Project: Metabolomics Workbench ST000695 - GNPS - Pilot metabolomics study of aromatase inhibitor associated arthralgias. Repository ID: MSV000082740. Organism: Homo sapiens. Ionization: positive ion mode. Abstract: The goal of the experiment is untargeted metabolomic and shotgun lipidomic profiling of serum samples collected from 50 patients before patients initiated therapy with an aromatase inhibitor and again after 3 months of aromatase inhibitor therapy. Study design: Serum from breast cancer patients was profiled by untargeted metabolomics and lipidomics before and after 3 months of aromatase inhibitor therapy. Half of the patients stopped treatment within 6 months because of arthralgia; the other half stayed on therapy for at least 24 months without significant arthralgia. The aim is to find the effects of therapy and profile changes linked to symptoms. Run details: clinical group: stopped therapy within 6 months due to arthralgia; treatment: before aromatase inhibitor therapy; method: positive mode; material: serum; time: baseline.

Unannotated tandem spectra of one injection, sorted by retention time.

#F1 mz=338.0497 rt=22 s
177.0330 ... 100
179.0298 ... 96
71.0340 ... 20
88.0594 ... 19
285.0308 ... 16
232.0302 ... 7
230.0329 ... 4
90.0561 ... 4
73.0314 ... 4
105.0851 ... 3
283.0331 ... 3
124.0340 ... 2

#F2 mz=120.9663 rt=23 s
61.0382 ... 100
79.9864 ... 74

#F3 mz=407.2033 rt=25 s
407.2053 ... 100
308.8511 ... 19
112.8961 ... 12
210.8725 ... 8
136.9403 ... 6
234.9254 ... 4
226.9852 ... 2
309.1215 ... 1
332.9057 ... 1
300.9510 ... 1
160.9018 ... 1
226.9982 ... 1
316.9295 ... 1

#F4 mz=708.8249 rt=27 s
610.8481 ... 100
332.8960 ... 90
708.8163 ... 71
316.9236 ... 65
234.9173 ... 52
512.8662 ... 52
528.8428 ... 48
414.9008 ... 28
218.9448 ... 25
136.9406 ... 25
452.8392 ... 12
512.8948 ... 11
414.8849 ... 8
175.1326 ... 7
160.8975 ... 5
279.1748 ... 5
136.9488 ... 3
430.8743 ... 3

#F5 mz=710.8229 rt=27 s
612.8486 ... 100
650.7845 ... 55
416.8809 ... 47
334.8933 ... 43
512.8763 ... 41
610.8598 ... 40
234.9182 ... 37
710.8189 ... 37
414.8989 ... 36
332.8908 ... 34
236.9154 ... 32
514.8575 ... 27
176.8747 ... 26
514.8880 ... 21
318.9166 ... 21
316.9123 ... 16
136.9393 ... 16
454.8176 ... 13
514.8315 ... 10
218.9457 ... 9
356.8311 ... 9
316.9282 ... 8
300.9419 ... 8
448.9763 ... 6
356.8485 ... 6
372.8374 ... 3

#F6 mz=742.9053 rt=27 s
562.9362 ... 100
742.9063 ... 91
578.9072 ... 69
300.9447 ... 67
316.9207 ... 60
480.9186 ... 51
292.8729 ... 49
644.8964 ... 35
480.9380 ... 30
218.9411 ... 26
284.9725 ... 23
578.9216 ... 23
382.9430 ... 21
546.7845 ... 19
464.9321 ... 18
414.8807 ... 17
332.8929 ... 15
136.9385 ... 11
398.9316 ... 11
644.9169 ... 7
464.9671 ... 6
464.7815 ... 6
398.9077 ... 5

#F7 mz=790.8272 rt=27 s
316.9209 ... 100
790.8189 ... 88
594.8650 ... 88
332.8951 ... 66
414.8975 ... 58
496.8997 ... 57
610.8399 ... 51
234.9140 ... 46
741.9376 ... 33
692.8439 ... 28
218.9433 ... 28
512.8878 ... 27
398.9260 ... 21
730.8369 ... 21
692.8848 ... 20
512.8603 ... 19
136.9377 ... 11
300.9465 ... 11
610.8680 ... 9
340.8842 ... 8
730.7186 ... 8
398.9091 ... 6
528.8589 ... 3
316.8855 ... 3

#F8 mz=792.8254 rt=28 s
792.8196 ... 100
596.8730 ... 82
498.8989 ... 67
512.8551 ... 49
334.8880 ... 40
536.8288 ... 36
612.8488 ... 36
596.8007 ... 35
732.7808 ... 29
316.9192 ... 25
514.8624 ... 25
356.8474 ... 23
414.8889 ... 22
332.8864 ... 22
438.8426 ... 20
416.8623 ... 20
694.8263 ... 19
594.8875 ... 18
496.8944 ... 16
398.9415 ... 14
732.8184 ... 13
136.9386 ... 11
514.8876 ... 11
176.8829 ... 10
316.9370 ... 9
634.8059 ... 6
513.8713 ... 5
318.8961 ... 4

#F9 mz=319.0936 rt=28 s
319.0959 ... 100
138.9389 ... 47
136.9409 ... 29
220.9439 ... 22
218.9462 ... 16
236.9185 ... 14
94.9310 ... 13
274.9081 ... 11
176.8754 ... 3
160.8989 ... 3
234.9158 ... 3
283.1417 ... 2
221.0164 ... 2
258.9805 ... 1
176.9348 ... 1
224.0999 ... 1
221.0930 ... 1

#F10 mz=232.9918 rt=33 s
232.9934 ... 100
69.0747 ... 11
133.0679 ... 11
111.1210 ... 8
105.0676 ... 6
55.0560 ... 4

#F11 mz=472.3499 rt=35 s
472.3457 ... 100
455.3217 ... 30
268.0037 ... 22
266.9984 ... 8
267.1898 ... 6
455.2491 ... 6
189.1471 ... 6
419.3075 ... 5
239.1415 ... 4
161.1124 ... 2
159.1479 ... 2
267.0157 ... 1
225.9577 ... 1
133.0834 ... 1
133.0931 ... 1
73.0631 ... 1

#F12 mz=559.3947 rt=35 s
173.1075 ... 100
559.3981 ... 54
453.1743 ... 29
550.8779 ... 19
425.1263 ... 19
453.1917 ... 11
409.1510 ... 11
303.1540 ... 9
175.1332 ... 7
59.0519 ... 4
177.1186 ... 2
173.1646 ... 2
133.0866 ... 2

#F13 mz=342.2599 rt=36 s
342.2635 ... 100
85.0291 ... 14
58.0703 ... 10
324.2621 ... 6
283.1782 ... 5
301.0710 ... 5
240.9918 ... 4
60.0872 ... 4
181.1605 ... 3
325.1674 ... 3
88.0199 ... 2
144.0995 ... 1
140.0771 ... 1

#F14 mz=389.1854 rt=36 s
195.0324 ... 100
116.9684 ... 41
106.0748 ... 34
105.0696 ... 21
371.0589 ... 14
269.1053 ... 13
371.0667 ... 8
122.0661 ... 7
121.0640 ... 6
134.9796 ... 6
129.0499 ... 6
195.0837 ... 6
242.1870 ... 5
371.0486 ... 4
123.0724 ... 3
114.9534 ... 3
88.9405 ... 3
130.0539 ... 2
107.0771 ... 2

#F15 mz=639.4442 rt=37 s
195.0375 ... 100
639.4471 ... 58
445.2133 ... 21
445.2331 ... 17
453.1770 ... 11
253.0877 ... 11
116.9659 ... 9
630.9631 ... 4
175.1307 ... 4
194.1182 ... 3
59.0690 ... 3
133.0840 ... 3
633.4240 ... 3
159.1330 ... 2

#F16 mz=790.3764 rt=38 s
387.1803 ... 100
404.2057 ... 34
105.0688 ... 8
692.2440 ... 5
121.0633 ... 3
267.1201 ... 2

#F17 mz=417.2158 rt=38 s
417.2171 ... 100
119.0852 ... 66
120.0885 ... 45
121.0920 ... 10
399.2105 ... 6
135.0808 ... 5
107.0843 ... 3
136.0835 ... 2
133.0630 ... 2
297.1148 ... 2
282.1555 ... 2
92.0599 ... 2
297.1289 ... 2
137.0845 ... 2
117.0688 ... 1

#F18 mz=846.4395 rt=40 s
415.2115 ... 100
432.2385 ... 39
846.4437 ... 14
119.0859 ... 12
281.1393 ... 9
135.0808 ... 4
397.2016 ... 2
295.1183 ... 2

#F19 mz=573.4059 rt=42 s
513.1781 ... 100
453.1637 ... 11
379.1054 ... 4
471.1644 ... 4
185.0148 ... 3
513.1251 ... 2
233.0528 ... 2
259.0587 ... 2
277.0738 ... 2

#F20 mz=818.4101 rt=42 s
415.2131 ... 100
432.2383 ... 60
387.1802 ... 16
818.4121 ... 12
404.2090 ... 12
119.0851 ... 10
281.1354 ... 5
147.0685 ... 3
454.1651 ... 3
135.0797 ... 3

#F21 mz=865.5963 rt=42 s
865.5978 ... 100
437.1939 ... 97
453.1603 ... 96
451.1493 ... 34
451.2086 ... 16
451.2237 ... 11
450.1812 ... 8
433.2465 ... 5
416.2137 ... 4
451.2538 ... 3

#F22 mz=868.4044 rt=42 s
453.1667 ... 100
454.1708 ... 93

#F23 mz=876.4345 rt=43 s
445.2137 ... 100
415.2089 ... 85
461.2702 ... 64
462.2736 ... 51
460.2677 ... 49
432.2380 ... 38
194.1173 ... 26
454.1702 ... 14
453.1671 ... 14
859.4354 ... 12
416.2118 ... 11
281.1422 ... 10
119.0850 ... 10
417.2156 ... 8
252.0990 ... 6
224.1076 ... 4
416.2419 ... 3
397.2002 ... 3
443.1969 ... 3
135.0829 ... 2

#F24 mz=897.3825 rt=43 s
453.1680 ... 100
483.1685 ... 59
483.2461 ... 11
454.1659 ... 3
482.1689 ... 3
481.1702 ... 3
455.1702 ... 3

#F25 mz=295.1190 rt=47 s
133.0642 ... 100
195.0370 ... 79
237.0835 ... 68
116.9701 ... 37
277.2195 ... 33
105.0714 ... 19
158.0528 ... 15
221.1191 ... 12
134.9767 ... 11
259.2060 ... 11
277.1021 ... 9
278.1701 ... 8
277.1541 ... 8
235.1696 ... 7
231.2091 ... 6
97.0288 ... 5
179.1465 ... 5
237.1039 ... 5
163.1096 ... 5
55.0575 ... 4
107.0866 ... 4
201.0470 ... 4
199.0320 ... 4
196.0447 ... 4
161.0970 ... 4
133.1013 ... 4
59.0622 ... 4
117.9750 ... 4
204.0858 ... 4
109.0983 ... 4
241.1961 ... 4
151.0806 ... 4
204.1073 ... 3
193.1153 ... 3
57.0736 ... 3
127.0412 ... 3

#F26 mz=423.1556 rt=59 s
423.1581 ... 100
406.1629 ... 21
350.1004 ... 15
349.0951 ... 3
294.0355 ... 3
175.0146 ... 2
176.0195 ... 1
293.0432 ... 1
349.1086 ... 1
219.1739 ... 1
242.9854 ... 1
232.0808 ... 1
172.9449 ... 1
293.0293 ... 1

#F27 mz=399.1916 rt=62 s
343.1328 ... 100
399.1929 ... 70
338.9700 ... 28
287.0698 ... 20
119.0864 ... 17
256.9670 ... 16
299.1658 ... 13
227.0445 ... 9
283.1041 ... 8
356.9909 ... 6
278.9374 ... 5
129.0671 ... 4
199.0724 ... 4
128.0598 ... 3
83.0541 ... 3
258.9709 ... 2
57.0740 ... 2
227.0600 ... 2

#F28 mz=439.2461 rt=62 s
119.0904 ... 100
239.1539 ... 56
261.1182 ... 51
353.2515 ... 39
133.0681 ... 39
421.2957 ... 21
274.9751 ... 17
240.1578 ... 8
133.0872 ... 6

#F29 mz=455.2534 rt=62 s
455.2573 ... 100
59.0631 ... 21
335.0462 ... 8
374.9945 ... 2
373.1902 ... 2
274.9225 ... 2

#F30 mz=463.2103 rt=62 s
463.2113 ... 100
59.0635 ... 19
360.0507 ... 13
120.0904 ... 11
342.0118 ... 9

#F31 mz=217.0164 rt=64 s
217.0186 ... 100
173.0816 ... 31
155.0691 ... 22
98.9765 ... 14
175.9878 ... 12
111.0446 ... 12
158.0130 ... 11
83.0498 ... 9
199.0966 ... 8
101.0615 ... 5
55.0603 ... 4
115.9616 ... 4
113.0676 ... 4
129.0637 ... 4
157.9752 ... 4
157.0188 ... 4
87.0469 ... 4
133.9772 ... 4
127.0776 ... 3
139.0291 ... 2
71.9581 ... 2
116.9719 ... 2
59.0615 ... 1
91.0602 ... 1
176.0243 ... 1
128.0628 ... 1
89.0639 ... 1
85.0686 ... 1
57.9353 ... 1
59.0506 ... 1

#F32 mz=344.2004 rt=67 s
327.0784 ... 100
344.1998 ... 82
129.0712 ... 13
152.0619 ... 7
327.1984 ... 5
207.1197 ... 5
215.0251 ... 4
228.0951 ... 4
223.1138 ... 4
327.0072 ... 4
153.0685 ... 4
98.9852 ... 3
285.9019 ... 3
168.0576 ... 3
178.0766 ... 2
145.0634 ... 2
133.0827 ... 2
299.2613 ... 2

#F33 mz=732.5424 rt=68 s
732.5491 ... 100
715.5547 ... 10
672.2009 ... 7
318.2986 ... 5
115.1122 ... 2
59.0519 ... 2
715.5283 ... 1

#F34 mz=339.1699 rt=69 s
227.0441 ... 100
158.9959 ... 93
283.1097 ... 88
339.1667 ... 79
98.9764 ... 77
219.0217 ... 65
129.0707 ... 32
177.0050 ... 24
256.9718 ... 22
279.0335 ... 20
219.0578 ... 19
147.0842 ... 14
128.0626 ... 13
274.9699 ... 10
116.9794 ... 10
209.0324 ... 9
145.0617 ... 7
278.9616 ... 5
196.9400 ... 4

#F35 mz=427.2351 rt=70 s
427.2323 ... 100
59.0627 ... 41
410.2898 ... 16
395.1920 ... 7
59.0882 ... 6
410.2747 ... 6
195.0363 ... 5
232.9934 ... 4
119.0853 ... 4
385.1756 ... 4
265.1481 ... 3
101.0617 ... 1

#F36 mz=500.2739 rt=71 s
500.2737 ... 100
359.2574 ... 28
482.2740 ... 20
358.2247 ... 7
483.3356 ... 5
328.2603 ... 5
359.2784 ... 4
117.0909 ... 4
186.2272 ... 3
133.0941 ... 3
59.0546 ... 2
483.3735 ... 2
483.3526 ... 1
121.0967 ... 1

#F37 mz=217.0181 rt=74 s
217.0160 ... 100
173.0802 ... 52
98.9780 ... 31
155.0742 ... 29
111.0443 ... 25
175.9831 ... 24
133.9730 ... 18
155.0641 ... 17
55.0563 ... 15
83.0513 ... 12
67.0567 ... 7
98.9857 ... 7
157.0168 ... 6
115.9635 ... 4
156.9346 ... 3
127.0813 ... 3
89.0642 ... 2

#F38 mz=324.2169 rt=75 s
149.0236 ... 100
279.1583 ... 61
279.0942 ... 59
307.1819 ... 33
205.0824 ... 6
57.0698 ... 5
205.0925 ... 5

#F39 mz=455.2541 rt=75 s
455.2484 ... 100
59.0627 ... 82
374.9832 ... 12
274.9401 ... 3

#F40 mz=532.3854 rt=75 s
532.3912 ... 100
515.3701 ... 18
473.2024 ... 15
515.3499 ... 15
133.0862 ... 6
233.1924 ... 6
104.1076 ... 5
177.1151 ... 5
277.2188 ... 4
452.3846 ... 4
89.0574 ... 3
321.2440 ... 3
403.2328 ... 2
165.0921 ... 2
209.1251 ... 2
359.1989 ... 2
262.1757 ... 1
209.1119 ... 1
497.3329 ... 1
